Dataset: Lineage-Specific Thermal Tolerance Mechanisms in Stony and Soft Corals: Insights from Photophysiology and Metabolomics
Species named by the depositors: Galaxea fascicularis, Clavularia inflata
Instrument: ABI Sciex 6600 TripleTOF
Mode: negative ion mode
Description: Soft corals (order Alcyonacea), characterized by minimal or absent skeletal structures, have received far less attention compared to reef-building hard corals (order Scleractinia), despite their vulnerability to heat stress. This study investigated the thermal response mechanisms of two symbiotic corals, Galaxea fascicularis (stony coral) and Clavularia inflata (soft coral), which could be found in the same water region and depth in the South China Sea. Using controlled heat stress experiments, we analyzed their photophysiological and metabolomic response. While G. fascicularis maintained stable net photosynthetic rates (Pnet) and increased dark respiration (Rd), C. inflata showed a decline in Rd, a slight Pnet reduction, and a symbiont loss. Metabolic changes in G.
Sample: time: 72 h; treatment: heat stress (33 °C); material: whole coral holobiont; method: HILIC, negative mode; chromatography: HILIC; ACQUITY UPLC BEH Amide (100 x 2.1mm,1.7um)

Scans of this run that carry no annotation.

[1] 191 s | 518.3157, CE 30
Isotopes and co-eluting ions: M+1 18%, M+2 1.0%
strong (>30%): 466.3272
medium (5-30%): 468.3366
weak (<5%): 464.3083

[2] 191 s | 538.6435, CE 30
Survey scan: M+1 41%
strong (>30%): 464.3113
weak (<5%): 375.2277

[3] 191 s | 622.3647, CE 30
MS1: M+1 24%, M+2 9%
strong (>30%): 141.0156 548.3160
medium (5-30%): 562.2892 503.2585 59.0151
weak (<5%): 562.2585 466.3247

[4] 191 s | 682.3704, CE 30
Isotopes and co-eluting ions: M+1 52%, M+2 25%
strong (>30%): 201.0239
medium (5-30%): 548.3188

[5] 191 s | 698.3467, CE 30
strong (>30%): 217.0023

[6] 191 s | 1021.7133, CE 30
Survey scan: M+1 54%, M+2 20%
strong (>30%): 540.3654 466.3273

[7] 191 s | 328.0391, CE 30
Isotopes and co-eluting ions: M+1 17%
strong (>30%): 168.0676 148.0087 70.0288 138.0580 162.0238 220.0468 142.0370 164.0162

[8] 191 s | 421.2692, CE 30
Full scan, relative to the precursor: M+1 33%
strong (>30%): 421.2723 377.2407
medium (5-30%): 377.2801 78.9589

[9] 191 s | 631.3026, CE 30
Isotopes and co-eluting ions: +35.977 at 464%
strong (>30%): 587.2873
medium (5-30%): 569.2640 587.3149

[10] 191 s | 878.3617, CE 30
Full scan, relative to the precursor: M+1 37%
strong (>30%): 631.3147 587.2777
medium (5-30%): 395.2512 397.2570 246.0513 396.2535 631.4310
weak (<5%): 438.3042

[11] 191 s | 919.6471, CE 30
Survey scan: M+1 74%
strong (>30%): 438.2958
medium (5-30%): 919.6608

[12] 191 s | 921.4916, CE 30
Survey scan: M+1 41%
strong (>30%): 921.4974 903.4875
weak (<5%): 885.4851 875.4990 425.2900
